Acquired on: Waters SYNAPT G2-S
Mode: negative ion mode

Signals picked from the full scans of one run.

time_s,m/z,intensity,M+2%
85,479.095,4.1e2,-
85,520.200,3.8e2,-
85,445.193,3.7e2,-
86,476.092,2.2e3,13
86,810.377,1.9e3,-
86,725.288,1.6e3,-
86,514.181,1.3e3,-
86,599.270,1.2e3,-
86,190.043,1.0e3,-
86,736.373,9.8e2,-
86,804.360,8.9e2,-
86,250.046,8.8e2,-
86,498.074,7.8e2,-
86,889.447,7.6e2,-
86,650.158,5.7e2,-
86,335.105,5.5e2,-
86,673.277,5.0e2,-
86,340.009,5.0e2,-
86,281.001,4.5e2,-
86,1025.420,4.1e2,-
86,1031.442,4.0e2,-
86,905.429,3.6e2,-
86,496.195,3.6e2,-
87,657.302,3.6e3,7
87,351.151,3.5e3,-
87,742.391,2.9e3,11
87,583.298,2.1e3,-
87,498.210,1.9e3,-
87,651.285,1.5e3,-
87,315.101,1.4e3,-
87,667.257,1.2e3,-
87,895.466,9.6e2,-
87,634.186,7.9e2,-
87,878.366,7.4e2,-
87,562.184,6.3e2,-
87,963.454,5.9e2,-
87,787.259,5.6e2,-
87,333.092,5.0e2,-
87,872.343,4.9e2,-
87,720.277,4.2e2,-
87,341.120,4.2e2,-
87,445.217,4.1e2,-
87,905.418,4.0e2,-
87,946.348,3.7e2,-
88,413.121,1.3e3,-
88,230.012,8.6e2,-
88,362.109,7.7e2,-
88,735.244,6.4e2,-
88,356.126,5.1e2,-
88,261.047,4.7e2,-
88,702.168,3.8e2,-
90,487.125,2.1e3,-
90,640.200,1.2e3,-
90,549.094,6.3e2,-
90,793.276,6.1e2,-
90,708.184,6.0e2,-
90,709.194,5.5e2,-
90,235.021,4.2e2,-
90,497.081,4.1e2,-
90,346.055,3.8e2,-
91,327.153,1.3e3,-
91,325.106,1.0e3,-
91,352.154,6.2e2,-
91,425.103,5.7e2,-
91,582.173,4.8e2,51
91,565.066,3.8e2,-
92,419.138,3.5e3,-
92,634.181,7.3e2,-
92,425.097,6.7e2,-
92,340.014,5.7e2,-
92,482.114,4.5e2,-
92,777.175,3.7e2,-
93,726.298,1.9e3,-
93,295.127,1.4e3,-
93,142.051,1.2e3,-
93,567.206,1.1e3,-
93,566.198,9.1e2,-
93,820.334,8.2e2,-
93,642.214,7.4e2,-
93,625.120,6.1e2,-
93,947.357,5.8e2,-
93,635.192,5.2e2,-
93,327.031,5.1e2,-
93,356.967,4.2e2,-
93,805.361,4.1e2,-
94,573.224,3.6e3,-
94,488.136,2.6e3,-
94,557.135,2.2e3,-
94,325.031,1.7e3,-
94,794.287,1.3e3,-
94,879.374,1.3e3,-
94,709.198,1.1e3,-
94,452.087,9.6e2,-
94,710.209,9.2e2,-
94,719.272,8.9e2,-
94,379.087,7.3e2,-
94,752.345,7.0e2,-
94,605.162,5.3e2,-
94,493.088,4.8e2,-
94,327.027,4.7e2,-
94,414.069,4.6e2,-
94,1032.446,4.2e2,-
94,788.266,3.8e2,-
94,591.322,3.7e2,-
94,415.205,3.7e2,-
95,556.123,1.3e3,-
95,624.109,7.4e2,-
95,862.274,4.7e2,-
95,702.175,3.9e2,-
96,260.045,3.7e3,-
96,555.112,1.2e3,-
96,266.063,1.1e3,-
96,328.032,1.0e3,-
96,482.120,7.9e2,-
96,325.999,7.6e2,-
96,481.108,7.4e2,-
96,623.097,6.2e2,-
97,224.058,2.9e3,-
97,334.049,1.8e3,-
97,282.085,1.3e3,-
97,470.023,8.0e2,-
97,464.007,5.8e2,-
97,471.033,5.4e2,-
97,403.048,5.3e2,-
97,539.021,4.7e2,-
97,250.016,4.7e2,-
97,231.080,4.6e2,-
97,397.031,4.2e2,-
97,691.085,3.7e2,-
97,479.978,3.7e2,-
98,402.036,1.2e3,-
98,538.012,5.5e2,-
98,128.036,4.6e2,-
98,160.062,4.4e2,-
98,339.069,4.1e2,-
98,361.050,4.0e2,-
99,396.019,4.7e2,-
99,228.893,4.3e2,-
99,281.248,3.7e2,-
101,102.957,6.0e2,-
101,234.872,3.7e2,-
102,244.887,5.8e2,-
102,383.113,4.0e2,-
102,226.877,3.9e2,-
103,292.986,4.5e2,-
103,304.914,4.1e2,-
104,398.867,8.4e2,-
104,172.061,6.8e2,-
104,466.854,5.1e2,-
105,237.091,2.6e3,-
105,292.926,4.8e2,-
106,322.912,4.8e2,-
107,360.913,4.5e2,-
108,194.906,1.5e3,-
108,351.059,8.0e2,-
108,184.877,7.5e2,-
108,157.012,5.2e2,-
109,254.925,7.4e2,-
109,145.051,6.3e2,-
109,164.928,3.9e2,-
110,339.031,9.8e2,-
110,520.909,8.9e2,-
110,518.872,5.4e2,-
110,148.900,5.1e2,-
110,251.078,4.5e2,-
110,279.233,4.0e2,-
110,390.889,4.0e2,-
112,378.918,1.4e3,-
112,240.911,8.0e2,-
112,271.036,5.3e2,-
112,306.919,4.3e2,-
112,428.999,4.3e2,-
112,298.942,4.2e2,-
112,203.048,3.9e2,-
113,180.973,1.6e3,-
113,310.930,1.2e3,-
113,166.911,8.4e2,-
113,361.014,5.3e2,-
114,242.943,2.0e3,-
114,384.934,1.4e3,-
114,272.882,6.3e2,-
114,240.871,4.2e2,-
115,130.966,1.5e3,-
115,452.922,1.4e3,-
115,330.880,7.2e2,-
115,224.939,6.6e2,-
115,304.913,6.2e2,-
116,316.947,2.5e3,-
116,146.962,7.5e2,-
116,218.983,5.7e2,-
116,238.931,5.5e2,-
116,534.840,4.8e2,-
116,586.855,3.8e2,-
116,178.934,3.7e2,-
117,254.917,6.1e2,-
117,326.900,4.3e2,-
117,524.884,4.0e2,-
118,248.960,3.5e3,-
118,450.882,6.9e2,-
118,446.905,6.4e2,-
